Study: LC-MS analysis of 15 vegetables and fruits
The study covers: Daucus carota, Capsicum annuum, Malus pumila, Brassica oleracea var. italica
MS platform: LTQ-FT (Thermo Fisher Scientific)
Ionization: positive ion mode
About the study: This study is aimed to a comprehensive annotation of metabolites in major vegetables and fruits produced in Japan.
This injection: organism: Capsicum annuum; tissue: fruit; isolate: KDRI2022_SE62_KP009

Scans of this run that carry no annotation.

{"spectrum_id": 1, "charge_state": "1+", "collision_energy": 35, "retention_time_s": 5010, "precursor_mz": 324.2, "peak_list": [[211.9,3],[268.1,100],[306.2,2]]}

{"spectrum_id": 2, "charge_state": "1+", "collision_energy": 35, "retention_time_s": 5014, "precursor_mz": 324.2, "peak_list": [[212.0,3],[268.1,100],[306.2,1]]}

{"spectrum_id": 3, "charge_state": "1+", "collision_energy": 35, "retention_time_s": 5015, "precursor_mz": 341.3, "peak_list": [[108.9,1],[122.9,2],[136.9,1],[175.1,2],[247.2,4],[249.2,2],[283.2,1],[301.3,2],[307.2,6],[325.2,100]]}

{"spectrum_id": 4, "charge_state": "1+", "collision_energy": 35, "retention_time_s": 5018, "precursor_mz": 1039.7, "peak_list": [[502.4,40],[520.4,100],[534.3,12],[623.2,11],[980.6,1],[1021.7,1]]}

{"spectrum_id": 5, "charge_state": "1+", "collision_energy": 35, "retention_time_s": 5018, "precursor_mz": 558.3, "peak_list": [[259.2,1],[281.1,1],[295.1,2],[323.1,2],[335.3,2],[359.0,3],[378.4,1],[385.2,1],[389.5,8],[397.2,1],[427.3,2],[436.4,1],[439.1,2],[445.3,3],[468.4,1],[483.2,2],[490.2,3],[491.2,4],[499.2,100],[503.5,1],[504.7,1],[511.8,4],[528.8,5],[531.4,2],[539.5,4],[540.6,10],[541.4,1]]}

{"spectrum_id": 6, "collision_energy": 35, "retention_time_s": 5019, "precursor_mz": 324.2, "peak_list": [[212.0,4],[268.1,100],[306.1,2]]}

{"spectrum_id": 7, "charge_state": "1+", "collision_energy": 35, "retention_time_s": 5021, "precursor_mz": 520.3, "peak_list": [[184.0,29],[502.3,100]]}

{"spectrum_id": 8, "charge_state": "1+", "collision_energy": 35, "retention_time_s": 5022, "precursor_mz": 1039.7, "peak_list": [[502.4,40],[520.4,100],[534.3,7],[623.3,7],[1005.6,1],[1016.0,2]]}

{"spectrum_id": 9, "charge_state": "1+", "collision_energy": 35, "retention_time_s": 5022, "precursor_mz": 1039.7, "peak_list": [[502.4,40],[503.5,16],[520.3,100],[521.3,52],[534.4,8],[535.5,3],[623.3,8],[624.3,6],[755.8,1],[858.7,3],[876.4,3],[894.6,2],[980.6,2],[981.5,2],[1022.5,5]]}

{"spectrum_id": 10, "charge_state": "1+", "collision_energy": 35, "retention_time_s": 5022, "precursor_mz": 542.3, "peak_list": [[483.4,100],[493.3,1],[524.3,3]]}

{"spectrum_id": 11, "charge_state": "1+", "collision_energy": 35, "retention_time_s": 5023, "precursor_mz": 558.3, "peak_list": [[225.0,1],[230.6,1],[281.2,1],[317.3,1],[319.1,1],[326.9,1],[327.6,2],[337.3,1],[346.9,2],[352.7,1],[369.2,2],[388.5,1],[389.3,1],[396.1,2],[446.4,1],[499.2,100],[503.6,1],[505.0,1],[507.1,3],[509.5,3],[512.5,2],[522.9,1],[525.3,1],[536.6,2],[539.6,7],[540.5,2]]}

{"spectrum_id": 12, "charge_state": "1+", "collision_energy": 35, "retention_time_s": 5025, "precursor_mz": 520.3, "peak_list": [[184.1,29],[502.4,100]]}

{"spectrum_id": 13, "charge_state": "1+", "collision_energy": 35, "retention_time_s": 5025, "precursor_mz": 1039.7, "peak_list": [[502.4,32],[520.4,100],[534.5,4],[623.3,10],[980.7,2]]}

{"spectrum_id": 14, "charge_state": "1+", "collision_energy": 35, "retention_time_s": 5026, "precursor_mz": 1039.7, "peak_list": [[502.4,33],[503.4,8],[520.3,100],[521.3,31],[534.3,6],[535.3,2],[623.3,10],[624.3,3],[712.4,2],[876.3,2],[980.6,1],[1021.8,3]]}

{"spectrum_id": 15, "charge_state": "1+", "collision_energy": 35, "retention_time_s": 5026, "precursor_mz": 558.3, "peak_list": [[197.3,1],[283.3,2],[299.0,2],[342.2,1],[350.6,1],[427.4,1],[469.5,2],[470.3,2],[494.3,1],[495.3,3],[499.2,100],[511.2,2],[514.4,1],[522.3,1],[527.2,2],[539.5,4],[540.4,3],[541.2,2],[549.4,1]]}

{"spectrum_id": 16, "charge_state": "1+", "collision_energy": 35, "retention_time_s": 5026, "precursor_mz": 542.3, "peak_list": [[483.3,100],[525.2,1]]}

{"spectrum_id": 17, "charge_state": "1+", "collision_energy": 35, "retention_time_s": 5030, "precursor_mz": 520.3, "peak_list": [[184.0,32],[502.4,100]]}

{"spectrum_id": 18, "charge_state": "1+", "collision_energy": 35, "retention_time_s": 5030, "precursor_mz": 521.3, "peak_list": [[184.0,52],[185.0,6],[502.4,75],[503.4,100]]}

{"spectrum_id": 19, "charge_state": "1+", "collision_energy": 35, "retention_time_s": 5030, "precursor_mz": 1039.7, "peak_list": [[443.3,2],[502.4,43],[503.4,17],[520.4,100],[521.4,44],[534.4,7],[535.4,2],[623.3,8],[624.4,6],[694.5,1],[712.7,1],[730.2,1],[858.4,3],[876.3,5],[981.6,3],[1000.3,2],[1021.8,2],[1022.6,3]]}

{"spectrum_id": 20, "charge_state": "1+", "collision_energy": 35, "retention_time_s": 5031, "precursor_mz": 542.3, "peak_list": [[483.3,100],[524.3,2],[525.1,1]]}

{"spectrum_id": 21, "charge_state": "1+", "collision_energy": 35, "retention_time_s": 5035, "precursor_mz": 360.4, "peak_list": [[268.3,100],[279.7,2],[342.2,4]]}

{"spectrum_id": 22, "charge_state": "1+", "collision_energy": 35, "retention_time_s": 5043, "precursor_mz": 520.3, "peak_list": [[184.0,33],[185.0,14],[186.1,4],[503.3,46],[504.4,100]]}

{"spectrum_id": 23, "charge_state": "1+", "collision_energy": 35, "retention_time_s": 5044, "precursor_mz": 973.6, "peak_list": [[559.3,43],[602.6,19],[615.4,83],[885.5,52],[911.5,35],[919.6,100]]}

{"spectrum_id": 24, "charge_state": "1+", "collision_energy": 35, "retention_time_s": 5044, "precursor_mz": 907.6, "peak_list": [[313.2,59],[340.1,5],[383.3,4],[436.2,17],[454.2,100],[578.6,2],[637.5,4],[638.6,11],[685.3,7],[745.9,2],[836.6,5],[845.7,11],[881.1,6],[889.7,24]]}

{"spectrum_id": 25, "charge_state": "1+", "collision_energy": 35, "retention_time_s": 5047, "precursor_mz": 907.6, "peak_list": [[313.3,33],[340.9,3],[341.7,2],[393.0,8],[435.9,14],[436.6,7],[454.2,100],[517.4,11],[518.5,4],[520.7,4],[570.4,3],[588.2,3],[619.4,5],[675.5,4],[697.2,2],[714.5,4],[745.0,4],[770.7,3],[829.7,13],[845.8,11],[847.3,4],[849.5,5],[852.7,4],[871.6,4],[878.6,13],[889.0,3]]}

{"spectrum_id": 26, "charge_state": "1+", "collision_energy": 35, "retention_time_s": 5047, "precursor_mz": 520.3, "peak_list": [[184.0,18],[185.0,9],[186.1,8],[502.4,4],[504.3,100]]}

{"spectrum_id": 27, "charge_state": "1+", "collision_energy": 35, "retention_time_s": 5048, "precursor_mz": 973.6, "peak_list": [[384.6,55],[387.0,49],[520.3,49],[633.5,100],[716.8,65],[731.5,53],[757.2,54],[764.4,80],[771.4,94],[827.1,36]]}

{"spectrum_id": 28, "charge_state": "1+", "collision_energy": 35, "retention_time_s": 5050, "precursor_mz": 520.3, "peak_list": [[184.0,32],[502.4,100]]}

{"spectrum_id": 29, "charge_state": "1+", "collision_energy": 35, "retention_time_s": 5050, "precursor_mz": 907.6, "peak_list": [[313.2,16],[317.3,2],[435.5,6],[436.3,20],[443.5,6],[454.2,100],[584.4,10],[587.5,2],[592.1,4],[618.9,9],[701.5,3],[723.5,2],[745.4,8],[776.9,5],[805.6,2],[827.9,9],[845.6,4],[861.4,7],[889.2,16],[890.2,2]]}

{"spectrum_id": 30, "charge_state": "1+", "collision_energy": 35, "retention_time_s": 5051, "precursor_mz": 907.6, "peak_list": [[265.0,13],[283.1,17],[291.3,21],[313.7,13],[314.5,11],[394.2,7],[436.1,25],[437.1,14],[454.2,100],[455.1,27],[509.2,3],[700.6,14],[744.7,9],[804.6,7],[819.1,20],[830.3,13],[855.9,9],[862.3,15],[863.7,7],[890.3,38]]}

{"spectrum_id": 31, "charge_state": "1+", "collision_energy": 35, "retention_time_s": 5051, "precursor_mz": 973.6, "peak_list": [[437.0,26],[641.2,23],[699.5,22],[830.5,42],[915.8,37],[929.7,30],[941.6,71],[946.0,100],[953.1,53]]}

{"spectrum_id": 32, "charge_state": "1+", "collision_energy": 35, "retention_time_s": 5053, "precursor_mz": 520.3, "peak_list": [[184.0,36],[502.4,100]]}

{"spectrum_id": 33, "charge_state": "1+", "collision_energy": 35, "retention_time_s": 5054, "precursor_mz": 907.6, "peak_list": [[313.4,41],[314.4,3],[436.2,28],[454.3,87],[455.3,100],[658.5,9],[667.7,13],[674.2,4],[676.7,4],[688.3,12],[709.0,12],[726.6,11],[743.8,20],[803.5,7],[807.3,8],[808.3,19],[820.8,8],[872.1,6],[889.8,6],[890.7,34]]}

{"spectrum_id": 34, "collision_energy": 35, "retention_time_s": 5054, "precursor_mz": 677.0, "peak_list": [[283.1,32],[287.2,13],[300.2,15],[309.2,7],[340.2,11],[343.4,8],[347.7,17],[351.5,13],[364.0,18],[409.1,31],[426.3,9],[428.3,45],[439.8,9],[474.4,20],[496.2,50],[503.2,18],[510.2,8],[515.5,12],[531.4,17],[545.6,9],[548.4,7],[574.8,21],[577.6,12],[588.3,22],[603.4,20],[615.4,16],[617.0,55],[620.1,7],[623.5,25],[640.3,40],[641.5,24],[643.5,25],[646.3,16],[658.4,100],[659.2,94],[659.9,25]]}

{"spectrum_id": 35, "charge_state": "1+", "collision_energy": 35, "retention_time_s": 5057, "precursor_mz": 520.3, "peak_list": [[184.0,40],[502.5,100]]}

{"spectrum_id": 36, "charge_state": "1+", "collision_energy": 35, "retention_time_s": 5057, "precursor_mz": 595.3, "peak_list": [[203.2,4],[207.3,3],[243.1,3],[253.3,3],[261.1,9],[263.3,2],[279.3,3],[285.5,5],[289.4,2],[305.4,2],[310.9,2],[317.3,6],[335.3,100],[343.3,2],[365.5,2],[381.2,3],[389.3,3],[405.0,2],[427.3,4],[433.1,2],[447.0,4],[463.2,4],[475.5,5],[491.0,2],[507.5,2],[511.3,3],[531.4,2],[534.2,2],[541.7,5],[547.2,2],[548.0,2],[549.1,7],[551.4,8],[559.4,5],[564.6,9],[577.3,27]]}

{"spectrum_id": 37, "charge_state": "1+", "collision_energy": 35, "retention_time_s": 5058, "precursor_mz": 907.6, "peak_list": [[313.3,34],[314.3,15],[400.9,12],[436.6,23],[438.7,17],[454.2,65],[455.2,100],[481.2,9],[721.5,21],[726.3,19],[730.2,13],[744.4,9],[746.4,47],[767.8,49],[832.9,29],[834.2,36],[847.0,80],[849.0,63],[855.4,46],[872.9,25],[884.7,41],[890.7,42],[891.7,59]]}

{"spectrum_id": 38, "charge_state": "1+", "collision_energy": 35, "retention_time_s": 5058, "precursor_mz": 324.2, "peak_list": [[212.1,4],[268.1,100],[306.2,2]]}

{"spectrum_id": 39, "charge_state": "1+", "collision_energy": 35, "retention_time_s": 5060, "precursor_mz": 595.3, "peak_list": [[190.7,2],[210.9,4],[243.2,4],[277.8,2],[278.9,2],[281.0,3],[287.0,4],[314.0,3],[317.7,6],[327.1,3],[335.3,100],[353.2,3],[371.6,3],[375.0,2],[407.1,2],[416.2,3],[427.2,3],[447.2,3],[449.3,4],[467.6,5],[468.9,3],[481.9,5],[506.4,3],[513.4,3],[533.6,2],[535.4,2],[537.1,2],[549.1,5],[551.3,9],[559.0,12],[560.0,4],[572.0,4],[577.2,44],[577.9,5],[578.7,4],[587.0,5]]}

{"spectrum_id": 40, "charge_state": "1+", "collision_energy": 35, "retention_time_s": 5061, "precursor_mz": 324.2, "peak_list": [[212.0,4],[268.1,100],[306.1,2]]}
